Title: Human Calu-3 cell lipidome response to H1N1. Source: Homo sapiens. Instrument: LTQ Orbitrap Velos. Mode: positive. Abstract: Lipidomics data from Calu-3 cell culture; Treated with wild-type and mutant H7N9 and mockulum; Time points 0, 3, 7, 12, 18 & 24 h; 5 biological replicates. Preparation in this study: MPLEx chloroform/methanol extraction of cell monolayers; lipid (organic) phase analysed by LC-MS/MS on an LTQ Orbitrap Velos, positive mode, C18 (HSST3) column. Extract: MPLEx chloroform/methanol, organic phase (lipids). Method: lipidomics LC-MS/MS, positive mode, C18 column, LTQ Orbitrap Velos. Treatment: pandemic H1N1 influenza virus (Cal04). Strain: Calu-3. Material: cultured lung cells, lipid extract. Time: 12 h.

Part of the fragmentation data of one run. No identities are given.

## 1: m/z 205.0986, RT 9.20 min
121.093 [61]
132.825 [30]
145.180 [111]
149.082 [215]
150.098 [43]
152.079 [64]
158.121 [48]
159.023 [116]
161.140 [34]
163.115 [47]
163.879 [328]
177.204 [70]
178.855 [40]
187.207 [999]
199.022 [61]
202.138 [68]
203.115 [54]

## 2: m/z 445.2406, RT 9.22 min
195.121 [161]
247.035 [76]
266.834 [97]
329.094 [78]
343.132 [115]
346.353 [148]
355.287 [117]
357.291 [84]
360.172 [169]
364.099 [96]
371.197 [185]
372.265 [111]
384.407 [137]
385.289 [344]
387.332 [211]
389.245 [83]
400.302 [104]
400.985 [219]
403.960 [80]
407.851 [164]
409.432 [102]
410.394 [87]
417.820 [96]
427.249 [843]
429.054 [999]
433.976 [250]
436.787 [598]
437.470 [132]

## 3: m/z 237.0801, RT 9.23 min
116.966 [999]
134.977 [118]
152.987 [32]
195.033 [812]
227.922 [33]

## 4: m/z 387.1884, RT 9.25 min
175.013 [124]
231.075 [71]
275.064 [95]
331.126 [999]
387.188 [106]

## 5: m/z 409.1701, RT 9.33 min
163.147 [63]
255.159 [89]
269.120 [53]
275.227 [43]
276.178 [81]
279.831 [57]
280.896 [65]
297.313 [80]
307.289 [42]
312.014 [67]
321.214 [51]
323.963 [72]
327.126 [66]
331.133 [269]
332.144 [48]
347.306 [92]
349.116 [208]
350.245 [58]
351.153 [216]
353.160 [72]
364.202 [80]
365.027 [163]
373.425 [91]
377.093 [389]
382.660 [61]
391.206 [999]
392.260 [333]
400.358 [43]

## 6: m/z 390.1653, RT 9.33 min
105.032 [61]
149.034 [44]
161.034 [153]
205.098 [125]
239.043 [48]
259.005 [42]
334.135 [161]
335.040 [999]

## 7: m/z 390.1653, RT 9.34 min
325.133 [192]
329.157 [54]
334.117 [101]
372.106 [999]
372.999 [301]
390.170 [44]

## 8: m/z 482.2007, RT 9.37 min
422.408 [57]
423.359 [31]
424.230 [37]
464.312 [136]
465.215 [999]
473.760 [33]

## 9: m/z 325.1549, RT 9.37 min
105.032 [999]
105.068 [51]
205.098 [419]
219.113 [40]
221.093 [60]
265.984 [32]
325.154 [49]

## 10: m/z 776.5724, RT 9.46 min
591.670 [999]
599.217 [36]
633.341 [31]
649.613 [52]
655.328 [50]
678.557 [55]
689.252 [37]
732.207 [110]
741.868 [47]
758.438 [220]
759.391 [151]
764.651 [33]

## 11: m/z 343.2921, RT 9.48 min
104.954 [332]
221.080 [218]
223.038 [946]
231.194 [31]
240.161 [999]
325.148 [86]

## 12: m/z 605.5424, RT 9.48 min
93.069 [52]
95.084 [433]
97.100 [216]
99.079 [16]
107.084 [45]
109.100 [326]
111.079 [17]
111.115 [136]
121.099 [199]
123.115 [137]
125.131 [17]
135.115 [183]
137.131 [76]
149.130 [94]
151.146 [41]
153.125 [21]
163.146 [30]
165.162 [42]
247.239 [89]
249.255 [22]
265.249 [221]
267.265 [78]
605.541 [999]

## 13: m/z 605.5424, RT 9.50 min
265.198 [999]
267.317 [296]
285.186 [170]
308.204 [117]
309.226 [161]
321.342 [592]
325.335 [145]
403.243 [132]
407.359 [118]
409.209 [177]
417.291 [200]
418.200 [132]
475.336 [180]
520.301 [144]
521.286 [160]
523.436 [134]
544.157 [128]
545.195 [441]
547.345 [194]
552.403 [125]
569.247 [323]
570.162 [128]
575.013 [283]
586.975 [340]
587.664 [351]
588.428 [350]
590.706 [190]
596.613 [352]

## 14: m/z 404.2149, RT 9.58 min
94.953 [54]
221.161 [90]
239.154 [123]
253.303 [50]
254.216 [76]
282.251 [87]
283.181 [88]
284.338 [59]
293.173 [56]
319.058 [59]
341.261 [188]
343.198 [97]
344.160 [74]
345.426 [124]
351.334 [94]
358.302 [64]
359.183 [181]
360.298 [226]
361.874 [69]
362.822 [121]
368.252 [63]
369.393 [156]
370.178 [55]
372.938 [62]
377.308 [99]
386.195 [999]
387.322 [750]
395.948 [252]

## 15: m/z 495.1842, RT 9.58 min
127.014 [103]
175.013 [30]
179.044 [105]
181.024 [306]
195.039 [103]
209.055 [79]
227.043 [47]
257.054 [40]
283.106 [170]
313.116 [518]
369.178 [959]
383.060 [57]
439.122 [999]
495.184 [774]

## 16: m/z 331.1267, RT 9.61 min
101.058 [65]
175.013 [686]
227.043 [59]
231.075 [204]
275.064 [183]
331.126 [999]

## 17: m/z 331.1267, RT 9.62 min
174.936 [670]
180.937 [90]
203.197 [52]
210.106 [39]
211.063 [92]
227.019 [94]
230.989 [439]
253.004 [261]
255.018 [82]
257.139 [49]
270.996 [43]
275.104 [999]
285.166 [39]
303.104 [33]
313.223 [170]
314.149 [50]

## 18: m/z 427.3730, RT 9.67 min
101.058 [469]
111.043 [999]
129.053 [573]
147.064 [76]
187.109 [37]
188.113 [35]
246.154 [38]
269.208 [73]
409.225 [132]

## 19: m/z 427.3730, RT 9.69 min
111.042 [35]
128.958 [148]
268.282 [42]
269.141 [999]
287.155 [268]
367.078 [167]
409.158 [73]
410.289 [75]

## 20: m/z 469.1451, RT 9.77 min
126.142 [100]
184.111 [154]
202.209 [101]
206.852 [90]
260.105 [101]
263.323 [103]
307.231 [112]
311.252 [108]
351.183 [114]
355.242 [112]
359.066 [114]
365.182 [149]
370.182 [146]
384.012 [95]
405.984 [133]
408.365 [138]
409.292 [699]
410.190 [106]
411.140 [143]
423.318 [198]
424.280 [91]
425.973 [116]
426.661 [133]
433.095 [192]
437.514 [132]
451.325 [999]
452.282 [340]
460.078 [190]

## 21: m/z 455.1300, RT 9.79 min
233.036 [90]
236.110 [65]
247.058 [136]
250.837 [147]
264.171 [110]
267.249 [155]
279.350 [133]
287.101 [92]
303.332 [62]
315.203 [94]
336.877 [107]
338.211 [60]
341.366 [79]
351.262 [70]
353.012 [97]
375.144 [557]
376.222 [122]
379.364 [86]
383.181 [140]
393.249 [71]
397.427 [166]
398.961 [183]
411.080 [168]
413.250 [189]
428.051 [91]
436.356 [325]
437.288 [999]
438.208 [257]

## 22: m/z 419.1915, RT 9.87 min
127.146 [517]
129.085 [45]
149.050 [187]
221.136 [58]
265.311 [102]
275.087 [999]
288.360 [32]
293.183 [672]
297.177 [38]
299.296 [84]
301.292 [85]
313.309 [36]
317.194 [45]
331.158 [51]
337.822 [37]
354.946 [43]
356.276 [32]
359.139 [116]
361.131 [56]
362.380 [35]
363.138 [59]
374.918 [95]
383.201 [123]
389.868 [39]
391.837 [47]
401.204 [435]
402.184 [108]
403.080 [47]

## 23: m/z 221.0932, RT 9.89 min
83.090 [89]
87.061 [83]
97.009 [39]
116.986 [175]
124.064 [87]
133.172 [37]
134.033 [61]
135.092 [70]
143.076 [344]
149.194 [74]
161.183 [49]
163.142 [156]
164.115 [31]
165.136 [195]
166.158 [39]
175.115 [307]
180.039 [80]
193.094 [615]
194.196 [67]
203.163 [999]

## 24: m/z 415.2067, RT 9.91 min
119.012 [999]
127.014 [46]
133.051 [63]
277.121 [77]
279.102 [38]
295.066 [320]
354.210 [80]
397.022 [107]

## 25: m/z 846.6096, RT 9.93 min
562.331 [83]
564.236 [116]
566.316 [33]
605.589 [46]
639.806 [45]
660.720 [91]
661.714 [999]
748.697 [42]
759.430 [174]
760.488 [60]
783.717 [35]
788.505 [47]
828.540 [38]

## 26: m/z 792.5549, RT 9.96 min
605.650 [121]
606.871 [120]
607.642 [999]
694.886 [42]
705.591 [193]
711.138 [33]
715.877 [31]
757.800 [72]
774.618 [63]
775.577 [190]
783.401 [62]

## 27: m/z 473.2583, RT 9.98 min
201.121 [199]
229.235 [156]
271.294 [151]
283.066 [96]
291.245 [94]
333.262 [200]
337.191 [303]
341.263 [250]
346.261 [107]
353.237 [246]
376.652 [126]
385.251 [265]
388.066 [207]
388.797 [97]
397.168 [107]
410.158 [121]
413.471 [342]
415.238 [964]
417.192 [313]
429.205 [121]
434.457 [179]
441.210 [176]
445.899 [107]
454.301 [107]
455.398 [999]
456.240 [546]
464.355 [251]
471.209 [99]

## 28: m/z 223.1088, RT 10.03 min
105.035 [177]
107.044 [38]
109.047 [53]
117.046 [102]
137.072 [37]
145.078 [437]
163.062 [105]
167.110 [77]
177.051 [523]
181.104 [47]
182.117 [42]
191.060 [32]
205.089 [999]
207.141 [274]

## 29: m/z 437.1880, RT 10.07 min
177.008 [67]
210.156 [55]
210.964 [62]
212.907 [179]
275.134 [68]
280.984 [77]
303.010 [80]
309.240 [71]
322.936 [523]
323.883 [85]
324.871 [999]
326.869 [134]
335.115 [74]
348.333 [48]
352.172 [42]
363.087 [112]
375.403 [55]
377.083 [169]
379.246 [77]
381.305 [45]
391.225 [102]
392.175 [204]
393.029 [77]
394.357 [116]
414.769 [43]
419.321 [621]
420.246 [133]
428.738 [58]

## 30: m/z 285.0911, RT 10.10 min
113.125 [78]
133.082 [49]
137.118 [41]
139.165 [55]
141.175 [36]
171.070 [65]
173.086 [30]
177.124 [81]
180.962 [50]
185.038 [74]
187.028 [55]
207.114 [79]
211.213 [319]
222.954 [75]
224.062 [49]
225.128 [407]
229.040 [84]
239.236 [791]
241.109 [485]
253.277 [432]
257.305 [69]
267.223 [999]
268.185 [306]
276.086 [64]
279.032 [75]

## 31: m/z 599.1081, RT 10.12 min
197.200 [112]
359.095 [138]
373.365 [140]
374.238 [140]
383.321 [405]
410.301 [418]
413.077 [117]
437.324 [222]
453.128 [126]
459.169 [121]
478.029 [139]
493.195 [147]
509.413 [218]
513.945 [179]
522.290 [175]
524.522 [152]
535.439 [200]
539.230 [268]
540.188 [148]
553.602 [205]
554.832 [161]
555.727 [150]
567.768 [228]
580.535 [704]
581.347 [999]
582.304 [487]
590.253 [147]
590.954 [376]

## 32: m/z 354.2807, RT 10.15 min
103.068 [999]
175.055 [941]
336.328 [73]
337.221 [524]

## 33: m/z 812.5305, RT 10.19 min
207.926 [987]
356.222 [42]
454.163 [86]
605.587 [976]
627.568 [999]
645.692 [92]
714.620 [626]
724.717 [37]
725.547 [980]
727.261 [34]
795.684 [41]

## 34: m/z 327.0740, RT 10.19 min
91.053 [111]
98.983 [30]
105.032 [999]
129.068 [95]
207.114 [124]
249.088 [73]
327.074 [803]

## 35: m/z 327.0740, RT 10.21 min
104.960 [935]
128.950 [79]
205.039 [329]
207.064 [999]
221.089 [36]
249.094 [62]
250.930 [133]
309.131 [156]

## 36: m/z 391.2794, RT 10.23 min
114.098 [164]
148.978 [877]
150.089 [437]
167.069 [120]
168.022 [48]
223.845 [45]
254.120 [60]
261.223 [188]
276.248 [77]
279.128 [437]
280.191 [999]
302.025 [39]
307.076 [54]
314.206 [89]
318.012 [40]
329.133 [156]
330.237 [47]
332.219 [148]
333.196 [121]
336.993 [298]
337.862 [66]
346.286 [80]
356.231 [162]
357.177 [70]
358.356 [85]
364.393 [50]
374.250 [976]
375.181 [201]

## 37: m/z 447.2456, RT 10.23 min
138.992 [44]
152.990 [35]
179.033 [58]
191.046 [30]
259.010 [72]
301.008 [39]
318.855 [41]
335.041 [70]
356.896 [55]
358.894 [184]
389.772 [48]
391.102 [999]
406.715 [31]
407.784 [317]
417.779 [90]

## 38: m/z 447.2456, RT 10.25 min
141.168 [250]
271.185 [33]
273.117 [59]
289.195 [221]
307.208 [219]
325.086 [33]
345.039 [42]
353.180 [75]
362.402 [36]
374.784 [39]
382.289 [43]
387.118 [154]
389.188 [99]
391.203 [999]
393.158 [41]
402.948 [47]
405.013 [33]
420.000 [41]
429.138 [170]
430.166 [39]
431.194 [148]

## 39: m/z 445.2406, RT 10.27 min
193.127 [111]
195.049 [35]
220.945 [103]
245.112 [142]
248.188 [72]
264.098 [59]
271.210 [49]
278.114 [62]
282.952 [88]
308.241 [61]
313.315 [110]
315.255 [62]
337.298 [77]
349.133 [87]
369.187 [95]
370.942 [32]
384.256 [84]
384.865 [193]
387.137 [105]
398.437 [87]
407.064 [102]
414.812 [49]
427.286 [238]
429.222 [999]

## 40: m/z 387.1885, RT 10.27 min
175.013 [129]
231.075 [74]
275.064 [89]
331.126 [999]
387.188 [111]

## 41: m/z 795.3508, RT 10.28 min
136.167 [52]
184.071 [82]
196.959 [66]
285.966 [64]
316.003 [66]
333.704 [46]
401.843 [70]
409.169 [999]
415.752 [62]
631.460 [52]
674.822 [49]

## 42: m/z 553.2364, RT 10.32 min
372.091 [35]
454.393 [34]
466.409 [41]
483.891 [38]
490.232 [54]
495.207 [999]
508.183 [32]
509.264 [37]
520.396 [35]
535.300 [124]
536.370 [164]
544.177 [66]
544.821 [53]

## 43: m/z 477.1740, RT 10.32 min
147.115 [32]
260.989 [180]
289.019 [46]
337.019 [548]
393.081 [999]
421.111 [107]
449.142 [97]
477.172 [78]

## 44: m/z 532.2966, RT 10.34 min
101.074 [58]
114.987 [53]
128.105 [999]
146.115 [477]
202.140 [46]
379.783 [58]

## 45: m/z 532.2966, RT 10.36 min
146.114 [255]
261.047 [31]
344.154 [38]
386.971 [122]
428.733 [52]
431.389 [53]
443.128 [40]
447.105 [63]
449.178 [72]
456.431 [50]
469.197 [52]
472.140 [183]
472.774 [39]
473.998 [139]
475.066 [44]
476.278 [34]
485.184 [32]
486.707 [36]
488.682 [44]
489.509 [47]
491.254 [34]
511.266 [32]
514.292 [999]
515.424 [328]
517.087 [43]
523.190 [36]
524.035 [36]
525.273 [32]

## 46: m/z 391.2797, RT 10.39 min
113.088 [262]
148.935 [771]
166.965 [122]
260.992 [228]
279.073 [999]
373.121 [186]

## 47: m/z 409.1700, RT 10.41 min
199.106 [42]
215.172 [51]
234.097 [52]
241.736 [36]
245.103 [124]
257.186 [30]
269.181 [90]
271.241 [36]
277.319 [34]
309.188 [52]
319.090 [46]
332.241 [36]
337.082 [37]
345.364 [37]
349.198 [192]
351.122 [81]
363.352 [316]
364.074 [41]
364.946 [69]
365.941 [34]
373.152 [60]
374.406 [162]
377.185 [58]
391.308 [978]
392.195 [372]
400.795 [107]
409.164 [999]

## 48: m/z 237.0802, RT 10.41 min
116.966 [844]
134.977 [114]
195.033 [999]
227.922 [36]

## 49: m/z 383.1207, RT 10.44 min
247.069 [999]
318.851 [34]

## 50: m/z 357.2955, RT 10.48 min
91.053 [32]
103.074 [42]
105.032 [328]
115.037 [168]
135.115 [39]
161.130 [36]
215.177 [42]
221.150 [40]
227.922 [103]
247.166 [51]
261.182 [35]
267.964 [319]
275.198 [35]
295.145 [30]
298.842 [41]
311.138 [32]
316.853 [999]
317.857 [59]
326.849 [230]

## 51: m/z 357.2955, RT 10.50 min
105.062 [53]
113.117 [177]
115.012 [326]
132.982 [282]
189.107 [39]
217.063 [40]
221.145 [86]
227.146 [141]
235.132 [111]
237.164 [44]
243.232 [62]
245.202 [999]
247.185 [88]
249.176 [47]
261.181 [40]
275.070 [59]
294.932 [36]
296.944 [126]
301.168 [86]
311.098 [92]
315.087 [50]
321.130 [72]
322.301 [51]
325.342 [55]
339.090 [842]
340.200 [230]
340.999 [365]
348.698 [63]
